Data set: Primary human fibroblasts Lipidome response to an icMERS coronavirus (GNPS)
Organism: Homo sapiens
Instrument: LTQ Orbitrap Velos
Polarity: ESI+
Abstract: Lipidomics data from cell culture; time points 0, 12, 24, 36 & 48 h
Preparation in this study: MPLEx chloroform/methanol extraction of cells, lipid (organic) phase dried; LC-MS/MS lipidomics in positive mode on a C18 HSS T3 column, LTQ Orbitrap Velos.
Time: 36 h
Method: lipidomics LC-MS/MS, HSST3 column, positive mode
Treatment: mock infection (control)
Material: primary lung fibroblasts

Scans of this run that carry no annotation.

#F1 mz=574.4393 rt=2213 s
strong (>30%): 255.2768 473.2855 516.4127 556.5653
medium (5-30%): 227.2029 256.0877 489.5249 514.4556 515.4476 517.4931 518.5731 555.6552 557.4490 565.4244

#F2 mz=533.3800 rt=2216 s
strong (>30%): 473.5057 474.4313 515.6122
medium (5-30%): 475.4908 514.7169 516.4547
weak (<5%): 418.0540 433.6554 445.5060 459.4274 472.0115 477.5454 487.5295 497.4905

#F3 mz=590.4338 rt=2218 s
strong (>30%): 573.4595
medium (5-30%): 505.3857 530.5349 531.4980 572.5555
weak (<5%): 404.4200 492.6896 532.6440 533.7310 555.4011 558.5673 571.6515 574.5774 582.3123

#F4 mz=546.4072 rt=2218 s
strong (>30%): 361.1915 364.1750 417.2545 473.3172
medium (5-30%): 123.0800 133.0856 165.0905 210.1850 227.2113 247.2045 291.2325 363.1711 420.2385 528.4807

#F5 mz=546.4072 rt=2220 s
strong (>30%): 473.3279 528.5032 529.4102
medium (5-30%): 420.3257 476.2234 488.4278 490.4026 511.5247 527.5739
weak (<5%): 210.2042 341.2513 417.3487 489.4281 537.8705

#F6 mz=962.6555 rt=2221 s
strong (>30%): 529.1996 561.3275 871.5247 877.5880 878.6702 918.9620 926.7311 927.7457 944.9266 945.7584
medium (5-30%): 284.2814 756.5436 794.6605 850.7415

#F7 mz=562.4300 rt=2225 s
strong (>30%): 90.0915 90.1188 109.1012 111.1160 123.1171 144.1805 200.7790 249.0602 329.0121 338.9971 361.1785 362.1853 389.0506 418.2580

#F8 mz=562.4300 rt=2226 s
strong (>30%): 467.1718 544.4952 545.4147
medium (5-30%): 329.1432 407.2029 473.5753 474.7307 475.4536 503.4787 504.5631 506.4765 526.4879 527.3557 543.5569

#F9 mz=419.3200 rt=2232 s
strong (>30%): 362.1960 363.1987
medium (5-30%): 149.0231 306.1332 307.1356
weak (<5%): 95.0854 109.1008 111.1167 123.0805 123.1167 135.0802 361.1839 401.3457 401.3788

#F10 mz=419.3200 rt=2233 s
strong (>30%): 127.0089 275.0435 293.1350 362.2210 363.2020
medium (5-30%): 85.0690 148.9711 261.0649 361.3220 401.3550 402.3015
weak (<5%): 113.0645 141.1786 166.9763

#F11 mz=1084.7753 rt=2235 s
strong (>30%): 227.1775 255.2206
medium (5-30%): 255.9502 387.3936 1067.8809
weak (<5%): 271.2940 359.3037 487.3964 515.3406 531.4766 813.6624 841.7069 1066.9268

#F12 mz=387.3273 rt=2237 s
strong (>30%): 201.1002 370.3272
medium (5-30%): 173.0507 219.1512 369.3563
weak (<5%): 202.0164 255.0729 310.3838 329.0345 331.2680

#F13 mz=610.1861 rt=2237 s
strong (>30%): 149.0448 221.0840 239.0945 285.0094 299.0615 355.0696
medium (5-30%): 167.0552 225.0426 266.9986 281.0509 344.9761 400.9845 415.0357 418.9950

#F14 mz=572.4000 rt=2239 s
strong (>30%): 514.3436
medium (5-30%): 100.1120 458.2823
weak (<5%): 95.0859 133.0858 154.1206

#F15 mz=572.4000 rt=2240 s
strong (>30%): 514.3991
medium (5-30%): 554.4590
weak (<5%): 515.4454 555.4429

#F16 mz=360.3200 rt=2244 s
strong (>30%): 305.1577
medium (5-30%): 343.2207
weak (<5%): 306.1795 325.1923 342.3383

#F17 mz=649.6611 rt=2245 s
strong (>30%): 338.3571
medium (5-30%): 312.3159 631.7342
weak (<5%): 589.5455 591.6317 593.4641 632.6772

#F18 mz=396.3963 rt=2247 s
strong (>30%): 378.4094
medium (5-30%): 125.1664 310.3724 323.3683 350.4327 354.4130 361.3873 368.4563 379.3376
weak (<5%): 309.3192 311.2961 343.3958 351.4343 353.4052

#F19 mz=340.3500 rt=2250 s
strong (>30%): 304.3115 305.3069 322.3271 323.3432
medium (5-30%): 282.2797 303.3037
weak (<5%): 213.1879 221.2297 227.2769 241.2170 255.2231 269.3297 283.2755 324.3479

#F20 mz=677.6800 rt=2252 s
strong (>30%): 184.0730
medium (5-30%): 106.8814 116.8682 201.0902 203.1471 273.7564 309.2805 310.2812 437.8199 499.6743 565.3140 566.1803 593.9346 674.0679

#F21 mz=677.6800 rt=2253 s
strong (>30%): 338.4139 339.3868 340.4209
medium (5-30%): 659.6462
weak (<5%): 321.4006 322.3661 617.6106 619.6440 621.3198

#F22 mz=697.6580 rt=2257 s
strong (>30%): 599.5992 637.5125 679.6169 680.5679 697.6566
medium (5-30%): 360.3272 361.4116 577.6730 623.5900 638.4526 639.4568 641.4337 661.8860 665.6717

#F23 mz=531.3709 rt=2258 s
strong (>30%): 340.3799 475.4138 513.5425
medium (5-30%): 403.3481 418.4487 419.4584 443.5009 457.2912 473.3992 487.5048 488.4804 495.4929 512.6774 514.5176

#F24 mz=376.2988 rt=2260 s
strong (>30%): 341.1831 357.4215 358.3252 359.3455
medium (5-30%): 123.1619 151.0949 157.1183 165.1625 179.1082 246.2739 290.8147 319.2338 320.2186 331.3765

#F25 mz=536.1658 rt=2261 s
strong (>30%): 149.0447 281.0509 299.0615 415.0361
medium (5-30%): 167.0553 221.0839 223.0632 239.0944 341.0175 344.9757 359.0282
weak (<5%): 225.0425 326.9646 503.1066

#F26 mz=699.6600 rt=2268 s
strong (>30%): 184.0730
medium (5-30%): 123.0424 160.8584 181.0820 195.0991 211.0925 323.1522 379.3248 380.3248 388.2586 429.2460 579.5312
weak (<5%): 255.1202 424.8942

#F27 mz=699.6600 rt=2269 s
strong (>30%): 184.0709 601.5759 641.5613 681.5828 682.5732
medium (5-30%): 220.9561 362.2627 388.2897 579.6874 583.5624 602.6003 625.4476 639.4578 683.6548

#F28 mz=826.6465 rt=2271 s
strong (>30%): 489.3344 641.6947 808.7372
medium (5-30%): 433.3013 488.5972 519.5889 627.7136 714.5927 728.8027 739.6643 767.7317 768.7209 790.6912 810.0420

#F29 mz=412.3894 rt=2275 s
strong (>30%): 394.4042 395.3590
medium (5-30%): 109.1057 110.1364 127.1245 301.2321 352.4265 356.3226 366.4199 370.3821 376.3773 377.3614
weak (<5%): 128.1579 380.4611

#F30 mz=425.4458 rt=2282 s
strong (>30%): 369.2885 407.3462 408.3148
medium (5-30%): 169.0776 245.2047 267.2520 293.1895 299.2150 309.2806 337.2682 353.3318 365.1915 367.2713 397.4817
